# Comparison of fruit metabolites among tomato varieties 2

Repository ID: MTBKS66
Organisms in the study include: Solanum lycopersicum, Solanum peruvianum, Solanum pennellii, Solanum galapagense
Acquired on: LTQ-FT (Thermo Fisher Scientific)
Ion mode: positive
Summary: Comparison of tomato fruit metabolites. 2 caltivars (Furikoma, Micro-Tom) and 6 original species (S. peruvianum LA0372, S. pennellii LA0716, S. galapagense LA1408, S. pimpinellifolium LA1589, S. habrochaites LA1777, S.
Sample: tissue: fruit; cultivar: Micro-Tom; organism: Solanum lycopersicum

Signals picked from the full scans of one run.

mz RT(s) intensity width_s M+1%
323.160 986 1.5e5 9 -
649.296 987 4.7e5 9 32
773.198 987 1.5e5 9 34
773.213 989 1.1e6 9 34
205.097 989 7.4e5 7 2
445.207 989 1.9e5 7 -
376.038 991 3.5e5 37 -
235.180 991 2.9e5 12 -
688.191 993 8.2e4 7 -
265.155 997 8.1e4 9 -
207.149 1000 1.4e5 8 -
331.102 1005 8.5e4 7 15
343.102 1007 1.9e5 10 12
177.167 1012 9.8e4 7 -
874.255 1015 1.4e5 8 36
380.032 1017 1.1e5 41 -
235.181 1022 2.9e5 7 -
597.181 1024 7.0e5 9 29
597.171 1024 9.8e4 9 32
378.035 1028 3.4e5 682 16
235.180 1028 3.2e5 9 13
556.149 1029 6.6e5 9 25
556.140 1029 1.1e5 9 23
757.218 1033 1.1e6 7 34
235.181 1033 3.2e5 11 13
343.102 1033 2.3e5 15 13
192.077 1035 1.2e5 6 -
549.254 1038 2.1e5 8 28
235.181 1044 3.0e5 15 -
742.214 1044 1.7e5 7 -
202.134 1046 8.9e4 5 -
761.251 1048 1.9e5 7 -
487.208 1048 1.1e5 7 -
378.036 1050 3.0e5 7 -
327.108 1050 2.0e5 11 13
597.182 1050 1.8e5 9 25
344.134 1050 1.7e5 11 14
578.228 1050 9.2e4 9 26
377.108 1051 1.5e5 12 13
235.181 1053 3.0e5 18 -
487.193 1055 1.5e5 9 18
742.214 1056 3.5e5 9 32
614.804 1062 1.2e6 8 65
772.452 1062 1.1e6 9 42
1228.609 1062 8.8e5 8 78
1229.114 1062 4.5e5 6 151
609.288 1062 2.0e5 9 36
819.407 1062 1.8e5 9 128
457.158 1062 1.4e5 8 -
623.318 1062 1.3e5 9 63
533.778 1062 1.1e5 8 41
610.398 1064 1.0e5 9 36
772.432 1064 1.0e5 9 31
355.102 1071 3.3e5 9 12
685.191 1075 1.2e5 7 39
378.035 1076 3.4e5 41 16
235.181 1076 2.9e5 7 15
525.218 1082 9.8e4 8 -
380.033 1082 9.2e4 11 -
380.033 1094 1.1e5 49 14
716.836 1101 1.2e5 8 65
976.515 1101 9.1e4 14 50
378.036 1103 3.5e5 44 -
235.181 1103 3.2e5 33 13
614.805 1103 3.2e5 15 59
772.455 1103 3.2e5 12 37
704.840 1103 1.4e5 8 77
1228.615 1103 1.1e5 12 69
952.522 1103 9.3e4 6 34
635.811 1105 9.6e5 8 58
814.465 1105 8.5e5 8 42
1270.625 1105 3.6e5 6 78
457.158 1107 1.6e5 13 19
376.040 1110 2.7e5 9 -
609.288 1110 2.3e5 13 33
623.810 1112 1.1e6 9 65
790.463 1112 9.9e5 9 42
1246.627 1112 3.2e5 7 -
632.324 1112 1.7e5 9 -
542.784 1112 1.2e5 9 -
447.150 1116 8.0e4 9 -
387.201 1118 3.4e5 8 17
235.181 1118 3.2e5 14 -
380.033 1118 9.7e4 60 20
615.193 1122 1.2e5 10 -
597.182 1124 9.1e4 14 23
540.765 1126 1.0e5 8 43
609.282 1132 3.5e5 50 36
716.836 1140 1.8e5 8 65
976.515 1140 1.5e5 8 45
695.368 1142 5.4e5 7 34
743.204 1143 2.9e6 7 35
635.810 1145 1.5e5 10 59
814.463 1147 1.4e5 12 48
716.836 1149 7.6e5 8 72
976.516 1149 6.1e5 8 50
235.181 1149 3.2e5 8 14
1432.680 1149 2.1e5 12 83
457.157 1149 8.8e4 16 -
142.098 1149 8.5e4 31 -
